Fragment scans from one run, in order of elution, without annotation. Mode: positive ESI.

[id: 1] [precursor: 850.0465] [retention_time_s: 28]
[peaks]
171.0228,67
182.9845,75
245.9355,93
247.9938,78
299.9203,58
359.9567,75
361.9655,78
379.0681,78
380.8949,87
393.8779,104
471.9626,55
598.7336,61
624.9246,64
633.0891,98
729.5787,58
733.3072,75
757.8699,58
807.9286,58
808.0035,999
808.9984,182
810.0357,87
832.0377,55
//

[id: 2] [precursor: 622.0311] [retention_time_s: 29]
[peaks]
182.9596,107
211.8934,95
225.9231,127
232.9187,70
252.9626,78
283.9617,70
294.9886,99
327.8581,95
337.0139,74
337.1093,107
373.0125,95
424.0208,78
441.0150,127
444.5036,115
477.0097,123
479.9917,107
491.4079,111
517.7939,82
528.9632,82
567.0458,136
567.7805,82
622.0308,999
//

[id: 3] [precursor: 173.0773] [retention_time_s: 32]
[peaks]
84.9604,100
113.0575,50
125.9818,117
130.9638,61
131.9748,81
140.9480,70
143.9940,70
158.9831,92
171.0398,72
173.0776,999
//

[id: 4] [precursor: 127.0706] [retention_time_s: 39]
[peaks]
84.9549,153
102.9680,153
106.9604,85
127.0714,999
//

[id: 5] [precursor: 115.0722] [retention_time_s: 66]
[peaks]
90.9302,85
90.9489,96
97.0612,999
108.9588,77
115.0711,979
//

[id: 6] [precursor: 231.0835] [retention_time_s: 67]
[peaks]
109.0187,125
116.0681,97
118.9750,118
149.0127,80
174.9677,80
182.0207,101
204.9574,73
213.9293,62
219.0655,62
231.0814,999
//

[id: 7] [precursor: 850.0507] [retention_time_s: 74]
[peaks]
185.1165,161
245.9327,95
249.9121,95
253.9829,100
265.0485,100
295.0799,110
311.0627,130
363.0220,105
400.9781,110
492.8493,100
501.8165,90
562.6535,95
563.9839,95
640.1327,120
683.0645,417
701.4570,95
727.7877,120
745.1068,156
807.9955,999
808.0714,161
808.9922,105
813.2051,90
//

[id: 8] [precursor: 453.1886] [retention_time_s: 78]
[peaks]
105.0301,69
127.0432,41
156.9393,41
160.0732,131
161.0844,40
177.0507,45
184.0736,45
202.0838,65
205.1392,41
244.0974,34
251.1312,56
252.0614,35
261.2992,41
282.0554,54
361.0168,37
361.0642,38
395.1351,38
408.1313,91
409.1942,61
417.2684,34
421.9452,41
453.1860,999
//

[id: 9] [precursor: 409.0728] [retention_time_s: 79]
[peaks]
83.0446,245
141.0910,109
158.9976,211
177.0532,999
182.0675,183
199.0310,415
215.0191,272
233.0089,102
244.9867,129
246.0560,279
250.0685,150
250.9899,102
255.0885,122
258.0141,150
280.9124,211
293.0434,136
318.8351,129
323.0169,197
332.0895,136
345.0579,136
364.1419,183
388.9984,116
//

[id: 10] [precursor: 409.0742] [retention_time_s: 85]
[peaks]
105.0257,75
136.0587,119
145.0249,141
145.0476,50
177.0541,397
178.0651,77
181.0387,58
199.0315,163
200.0428,55
202.0408,72
212.9818,52
215.0180,99
233.0244,591
234.0272,50
251.0282,55
281.9757,52
312.9996,61
330.0662,55
348.8931,77
364.1897,97
395.8530,97
409.0784,999
//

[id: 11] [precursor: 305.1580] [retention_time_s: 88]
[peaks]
110.9563,94
113.9574,98
127.0306,102
135.9475,61
172.9525,53
176.9825,82
177.0577,139
192.9791,98
195.0237,118
207.0668,73
213.8897,82
214.9671,82
240.0932,102
281.9126,98
282.9704,77
286.1344,82
305.1609,999
//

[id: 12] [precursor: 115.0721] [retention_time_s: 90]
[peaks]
93.0182,19
97.0615,563
98.0638,44
115.0719,999
//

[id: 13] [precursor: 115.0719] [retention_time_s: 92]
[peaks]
90.9438,72
91.9445,39
97.0603,412
115.0730,999
//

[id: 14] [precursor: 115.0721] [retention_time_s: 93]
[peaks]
90.9451,40
91.9959,25
92.9413,38
97.0604,456
108.9496,99
115.0730,999
//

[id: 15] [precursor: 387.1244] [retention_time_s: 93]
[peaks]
145.0285,147
177.0531,999
178.0598,125
208.0320,30
239.1647,36
251.1193,31
270.1879,33
//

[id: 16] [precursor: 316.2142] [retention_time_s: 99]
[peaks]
89.0375,93
101.0232,93
102.0860,230
103.0894,96
105.0299,999
123.0401,77
124.1151,86
133.0819,83
166.0541,83
221.1731,61
255.1585,80
275.9727,102
279.0473,38
297.0600,106
314.1345,70
316.2147,195
//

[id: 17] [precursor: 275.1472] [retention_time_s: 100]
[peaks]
117.0335,53
151.0255,41
163.0725,33
177.0544,153
194.9319,44
203.0365,55
212.0684,31
234.9527,44
249.0974,44
275.1473,999
//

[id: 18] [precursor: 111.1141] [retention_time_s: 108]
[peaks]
83.0821,113
87.0016,103
88.9360,40
96.0070,129
96.0878,44
99.0092,141
111.1126,999
//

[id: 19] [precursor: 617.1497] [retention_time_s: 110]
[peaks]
167.0669,77
214.0221,75
305.1026,88
337.0638,124
391.0854,77
405.0482,83
449.0844,77
457.1222,88
458.1313,77
479.0992,116
497.1006,94
509.0957,154
523.1072,75
527.1086,145
533.0778,90
554.1169,94
581.1185,77
595.1857,178
598.1144,79
599.1390,361
600.1443,126
617.1539,999
//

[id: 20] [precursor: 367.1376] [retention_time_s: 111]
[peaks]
105.0293,143
127.0005,456
134.0600,154
150.0344,184
175.0359,77
193.0984,97
200.0039,179
207.0625,246
217.0183,149
224.0683,138
232.9290,143
244.0151,113
263.0314,154
263.1211,999
264.1308,97
275.1477,169
285.0947,72
305.1351,225
306.1396,82
306.9481,174
//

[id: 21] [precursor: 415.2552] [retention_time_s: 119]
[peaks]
89.0553,345
95.0793,100
127.0360,100
133.0827,999
145.0409,185
161.1185,115
169.1202,155
171.0389,150
177.1118,470
184.0364,135
242.1391,100
283.1677,85
295.9180,95
311.9272,90
324.0503,170
329.2065,85
332.0438,120
338.0410,160
338.0657,110
371.2176,90
371.2433,135
415.2568,784
//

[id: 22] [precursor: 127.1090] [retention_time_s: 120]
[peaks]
79.0495,91
84.9564,102
102.9666,77
109.0790,95
109.0980,645
110.1019,266
127.1095,999
//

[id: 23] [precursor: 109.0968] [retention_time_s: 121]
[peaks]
77.9921,77
86.9985,147
94.0723,105
96.0035,116
99.0069,105
105.0121,93
109.0960,999
//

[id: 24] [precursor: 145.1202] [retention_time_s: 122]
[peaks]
81.0648,87
104.0069,35
109.0966,771
127.1094,999
128.1130,67
134.0110,35
//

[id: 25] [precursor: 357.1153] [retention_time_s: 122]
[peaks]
103.0663,43
159.0298,54
163.0740,49
166.0524,43
177.1129,86
191.1302,30
200.9854,37
201.0821,47
211.1052,47
232.9662,49
239.1350,41
243.0556,47
261.9036,34
262.2280,69
275.0502,45
310.1041,37
313.1346,82
324.2124,34
334.9052,43
341.2197,187
353.0094,30
357.1187,999
//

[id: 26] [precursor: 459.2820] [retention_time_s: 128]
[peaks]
89.0154,86
89.0549,417
109.1001,94
120.0781,66
133.0813,395
134.0919,66
175.0606,77
177.1095,361
179.1203,69
189.0124,91
207.0652,80
216.0905,72
221.1427,102
259.1147,72
265.1626,121
301.1410,69
314.9604,86
344.9075,91
349.8366,72
393.1257,97
457.1710,105
459.2845,999
//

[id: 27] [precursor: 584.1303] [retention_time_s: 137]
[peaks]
313.0692,358
314.0812,216
335.0569,284
337.0788,210
344.1960,199
365.0675,715
369.0264,301
399.0343,193
405.0446,556
423.0463,261
433.0281,193
433.1091,199
437.0844,585
455.0970,999
456.1078,233
458.1046,210
500.0981,199
509.0966,261
518.1166,238
565.1668,431
568.1053,204
584.1292,760
//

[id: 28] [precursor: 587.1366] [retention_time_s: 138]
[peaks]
284.0704,96
313.0905,88
314.0755,49
323.1005,45
335.0548,102
369.0368,65
383.0223,45
387.0356,83
388.0423,76
397.0849,73
397.9821,45
403.0254,44
404.0599,57
437.0914,45
454.0665,44
455.0953,242
565.1580,65
566.1627,47
584.1294,263
584.6376,118
585.1252,109
587.1433,999
//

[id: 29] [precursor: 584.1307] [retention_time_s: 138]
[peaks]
197.1065,542
286.0828,457
306.0518,525
313.0788,898
333.0139,610
379.0823,457
387.0556,898
397.0924,610
399.0328,576
405.0655,643
406.0605,643
407.0388,525
433.1162,813
455.1058,999
456.1208,525
467.1013,796
468.1049,457
519.1317,525
558.1666,610
565.1516,728
576.6432,643
584.1270,626
//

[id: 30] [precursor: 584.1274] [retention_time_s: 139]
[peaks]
138.0592,402
177.0716,347
271.0980,416
295.0581,444
313.0692,874
323.9910,361
326.9566,402
334.0819,361
387.0361,513
433.1315,486
437.0916,375
451.3116,472
455.0825,444
483.2397,361
483.6871,430
490.0388,375
517.1906,416
518.6252,444
546.0967,694
565.1647,611
581.1754,375
584.1277,999
//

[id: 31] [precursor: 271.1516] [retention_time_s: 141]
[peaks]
85.0245,36
125.9787,19
167.0237,38
219.0926,22
247.0909,22
251.0832,23
271.1508,999
//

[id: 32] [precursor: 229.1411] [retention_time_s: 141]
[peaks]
154.1262,34
163.9320,54
164.9545,85
167.1003,59
170.9253,121
181.9517,49
210.8197,41
229.1389,999
//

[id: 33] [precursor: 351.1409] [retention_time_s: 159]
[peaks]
117.0785,65
126.9637,41
126.9956,275
128.0143,67
145.0015,43
171.0298,45
242.0478,76
243.0579,76
247.0788,86
247.1293,961
248.1329,146
249.1403,60
261.0597,60
265.1403,129
266.1472,38
301.0680,38
312.0720,43
317.7278,72
329.0029,43
336.1475,43
349.1417,96
351.1422,999
//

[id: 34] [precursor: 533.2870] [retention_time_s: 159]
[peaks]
90.9422,78
107.0812,72
147.0990,102
154.9313,75
160.0741,69
165.0426,87
175.0384,72
189.0900,87
197.1142,132
204.0721,75
207.0615,153
248.0677,78
260.8962,84
269.1871,75
289.1013,75
308.9536,72
349.0601,93
367.1057,72
372.1248,81
424.0014,81
457.0568,75
533.2883,999
//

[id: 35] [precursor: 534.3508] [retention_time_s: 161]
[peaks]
103.0714,97
133.0846,233
147.1002,35
148.1109,36
177.1133,92
191.1229,71
191.1932,33
207.0612,47
221.1372,74
243.0451,36
265.1544,57
281.1134,49
297.1898,37
341.1947,33
344.0118,42
368.6792,40
473.3199,35
517.3234,511
518.3299,84
519.3309,35
527.4460,42
534.3532,999
//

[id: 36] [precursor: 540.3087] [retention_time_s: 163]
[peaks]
110.9746,329
154.9836,291
174.9767,329
175.0279,379
279.0938,341
302.9385,316
325.2650,607
342.1241,291
343.2004,316
359.2337,379
432.0206,455
482.2305,303
485.1458,329
498.1899,430
498.4932,973
498.9465,278
503.1920,291
507.4998,999
510.0087,291
524.3259,316
525.1232,367
540.3010,999
//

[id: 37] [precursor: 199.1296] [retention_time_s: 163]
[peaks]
128.9498,76
135.9347,99
144.0877,148
146.9586,90
158.9626,103
176.0122,121
199.1278,999
//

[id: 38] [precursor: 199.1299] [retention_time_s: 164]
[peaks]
83.0811,110
121.0970,128
144.9627,93
157.9989,71
199.1262,999
//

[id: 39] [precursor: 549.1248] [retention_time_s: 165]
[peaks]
103.0341,234
121.0654,189
159.0436,130
174.0916,130
185.1038,140
298.0593,144
313.0689,369
313.1959,166
325.0677,135
328.0515,320
343.0821,999
344.0966,130
413.1813,130
428.1679,144
439.1010,126
458.1460,189
496.1031,122
505.1286,140
515.0558,130
526.9988,171
531.3195,166
538.9888,122
//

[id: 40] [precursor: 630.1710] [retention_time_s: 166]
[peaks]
85.0237,184
129.0519,123
147.0643,86
153.0145,285
177.0508,84
195.0283,62
219.0187,58
303.0866,999
304.0898,195
331.1009,90
345.0983,51
359.0422,67
377.0567,205
395.0647,110
431.1386,74
449.1490,230
465.1405,233
476.1136,572
477.1198,102
521.0971,47
611.2051,67
630.1675,447
//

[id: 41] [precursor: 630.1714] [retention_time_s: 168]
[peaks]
85.0239,133
129.0501,95
147.0626,81
153.0163,139
177.0530,132
195.0278,57
281.0708,54
303.0865,999
304.0898,158
331.0762,58
331.1024,123
359.0414,64
377.0562,102
395.0615,150
431.1446,63
449.1416,203
465.1381,192
476.1159,471
477.1161,99
478.1230,53
483.1097,57
630.1710,393
//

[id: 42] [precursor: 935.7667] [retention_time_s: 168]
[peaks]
177.0590,160
195.0299,149
263.0557,106
301.0714,176
303.0875,999
304.0955,111
341.0322,130
377.0605,157
395.0717,176
431.1371,152
449.1480,299
450.1428,185
465.1403,301
466.1458,176
476.1114,136
503.0862,136
610.1938,136
630.1710,581
630.6772,423
631.2020,250
667.1450,345
685.1636,432
//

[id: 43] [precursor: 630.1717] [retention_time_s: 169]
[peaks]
85.0246,187
207.0620,187
225.0342,144
301.0722,970
302.0761,190
303.0864,999
304.0869,284
327.1578,180
331.0657,180
344.0243,172
377.0568,481
393.0522,295
394.0500,162
449.1455,532
463.1259,212
465.1398,277
466.1354,216
475.1149,216
476.1234,338
609.1687,180
627.3548,162
630.1696,611
//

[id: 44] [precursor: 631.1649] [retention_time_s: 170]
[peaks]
81.0607,85
291.0034,85
301.0667,299
303.0870,411
317.0296,94
325.1048,97
331.1023,352
332.1311,107
339.0666,91
360.0507,91
376.0421,135
382.1967,91
393.0489,201
394.0535,101
432.1332,210
435.0212,104
463.1153,179
476.1212,101
495.9835,122
609.1860,113
610.1374,113
631.1683,999
//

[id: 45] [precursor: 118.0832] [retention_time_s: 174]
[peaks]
93.0151,57
95.0308,123
106.4937,131
107.4312,143
107.6968,45
107.7933,65
118.0837,999
//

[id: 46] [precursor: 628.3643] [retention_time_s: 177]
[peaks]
125.1011,106
135.1091,106
140.1116,152
155.0868,114
156.1449,144
201.0758,123
239.1900,97
273.9807,102
277.0761,118
287.2477,131
289.1085,97
291.0271,97
305.2420,118
316.9948,97
321.0916,97
380.9669,118
413.1195,135
424.0387,135
584.7990,110
614.5927,106
626.5967,102
628.3606,999
//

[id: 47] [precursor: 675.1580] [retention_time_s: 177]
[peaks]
293.1987,57
309.0996,43
329.0862,135
330.0936,90
332.0502,42
347.0751,184
348.0793,99
353.0373,46
421.0468,55
426.1309,45
439.0489,49
446.4757,55
494.1854,66
513.7632,40
533.0015,46
565.0911,79
565.5875,42
611.1130,51
627.1943,46
628.0618,42
673.2668,102
675.1584,999
//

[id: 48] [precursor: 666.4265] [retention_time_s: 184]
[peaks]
121.0271,110
129.0636,110
213.0120,120
285.1565,143
288.9006,139
309.1926,167
313.1215,196
336.8942,139
353.0923,158
394.1865,129
397.2477,115
433.2637,115
437.1725,120
441.2392,129
474.1598,167
525.7902,143
615.2360,158
647.2650,143
649.2559,124
649.3531,186
649.3896,287
666.4337,999
//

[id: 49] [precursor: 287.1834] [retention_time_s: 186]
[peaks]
111.1120,42
181.9391,42
211.9538,30
212.0426,53
221.1390,83
232.8716,53
234.9830,26
271.9411,58
285.1392,58
287.1823,999
//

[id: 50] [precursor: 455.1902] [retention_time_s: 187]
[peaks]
97.0273,72
99.0429,51
134.0566,48
147.0987,69
149.1191,69
188.0877,61
204.0323,69
230.0466,59
247.1030,59
257.8834,80
279.9225,67
309.1423,69
320.8802,56
343.1060,80
351.1413,93
369.1548,424
370.1574,53
407.0558,56
419.0328,51
429.9586,72
436.9729,51
455.1924,999
//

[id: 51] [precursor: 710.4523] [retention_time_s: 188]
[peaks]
89.0541,210
103.0672,115
133.0820,338
147.1017,120
193.0480,77
283.1780,80
309.1950,80
341.2032,72
353.1094,136
354.1116,83
355.1340,72
385.2452,75
389.1465,80
450.1226,91
462.1477,69
619.0739,99
627.2581,85
653.3508,77
664.9031,80
693.4203,152
694.4398,77
710.4597,999
//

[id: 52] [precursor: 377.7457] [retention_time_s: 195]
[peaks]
89.0547,999
103.0750,459
124.0758,153
133.0829,276
144.0801,153
147.1016,310
151.0797,162
158.9922,106
173.0932,128
173.1105,166
177.1105,306
191.2471,115
199.0969,106
199.1248,136
243.1490,89
275.0930,102
301.1089,128
309.1553,136
309.1855,111
329.1371,179
375.2415,166
376.2414,102
//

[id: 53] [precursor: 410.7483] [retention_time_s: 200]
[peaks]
89.0535,945
97.0243,464
103.0648,749
133.0629,393
133.0825,999
144.0738,821
146.0912,535
151.0763,696
153.0297,535
155.0952,535
166.0856,535
195.1098,482
210.1178,464
230.1552,571
231.1211,571
273.1121,446
298.6724,517
316.9804,410
327.1852,500
380.2180,500
389.1954,517
402.2437,517
//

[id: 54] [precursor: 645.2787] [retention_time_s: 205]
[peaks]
103.0701,58
182.9934,58
191.8999,55
208.0672,55
244.1003,73
281.1721,65
287.0978,58
311.0881,58
334.1085,76
342.2063,65
391.1231,55
394.0668,55
422.2273,58
426.2283,63
483.2143,55
492.0116,68
523.0688,65
574.1183,92
602.5059,63
643.2760,125
643.3168,58
645.2767,999
//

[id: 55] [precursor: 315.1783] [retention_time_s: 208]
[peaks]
149.0612,64
165.1318,64
205.9482,78
215.1185,81
221.0278,104
254.9254,50
269.1212,64
275.8780,64
286.1447,104
315.1768,999
//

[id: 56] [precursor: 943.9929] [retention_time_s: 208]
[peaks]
152.0547,117
193.0560,121
210.0712,137
260.9644,137
283.1271,104
307.0876,146
331.1839,133
343.0331,92
394.1697,129
468.1589,96
480.9224,112
503.9583,108
539.0430,96
559.1686,96
581.4630,96
661.8508,104
685.0673,150
770.1208,104
788.5206,96
829.4824,100
855.7604,100
943.9794,999
//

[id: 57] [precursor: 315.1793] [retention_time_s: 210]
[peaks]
149.0561,85
150.0574,97
153.0018,70
162.0022,108
163.0772,85
185.0581,81
218.0110,62
224.0685,93
225.0430,70
242.0793,105
246.0566,105
280.9341,66
292.9038,74
310.8170,77
313.1925,54
315.1782,999
//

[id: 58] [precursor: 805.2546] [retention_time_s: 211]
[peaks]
123.0527,104
153.0537,172
173.0902,91
177.0497,87
179.0332,330
180.0390,155
193.0515,101
195.0668,367
228.9888,101
231.0278,94
271.0829,91
281.0730,91
373.1266,87
418.9029,141
497.1485,999
498.1523,434
508.8125,101
539.1514,131
623.6288,94
657.1877,108
674.1246,94
792.7921,98
//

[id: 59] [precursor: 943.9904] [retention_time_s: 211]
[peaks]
129.0597,133
137.0573,148
165.0154,148
167.1037,123
168.1001,138
195.0301,197
267.1141,128
301.2157,138
302.1158,128
303.0893,256
305.0934,138
383.1528,207
405.1746,118
416.0128,153
522.4659,138
548.6032,157
614.2477,133
682.0411,167
719.0240,133
756.8346,192
845.9059,123
943.9836,999
//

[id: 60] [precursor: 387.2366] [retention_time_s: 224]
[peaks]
178.0410,46
207.0657,30
207.9101,24
209.9672,35
249.0815,43
275.1976,17
288.9978,35
311.1287,33
316.0535,24
348.0618,23
361.9570,44
362.2151,41
368.0695,50
377.0827,33
385.1978,50
387.2354,999
//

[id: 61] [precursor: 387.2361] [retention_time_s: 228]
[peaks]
185.0053,128
207.0702,51
221.0066,85
228.9518,94
245.1288,115
248.1085,85
265.9978,64
283.9256,102
292.9521,72
296.1154,136
310.8976,64
331.7081,136
363.2022,128
368.0811,106
387.2349,999
//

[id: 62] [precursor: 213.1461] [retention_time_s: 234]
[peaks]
135.1080,107
143.9923,200
149.9402,93
159.9666,97
162.0055,185
174.9855,122
213.1426,999
//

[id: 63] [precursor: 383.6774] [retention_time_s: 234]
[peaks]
81.0348,47
125.0344,43
168.0595,43
180.0228,35
193.9995,36
225.1240,48
229.0743,43
238.9993,37
266.1389,37
288.1480,48
298.1578,53
304.1324,58
314.0678,56
318.1246,37
325.1268,37
354.6684,70
365.6682,41
368.6675,60
374.6740,161
375.1807,38
376.7623,38
383.6794,999
//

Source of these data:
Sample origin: Citrus sinensis
Acquired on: maXis 4G
Extract: ethanol (100%)
Material: leaf
Project: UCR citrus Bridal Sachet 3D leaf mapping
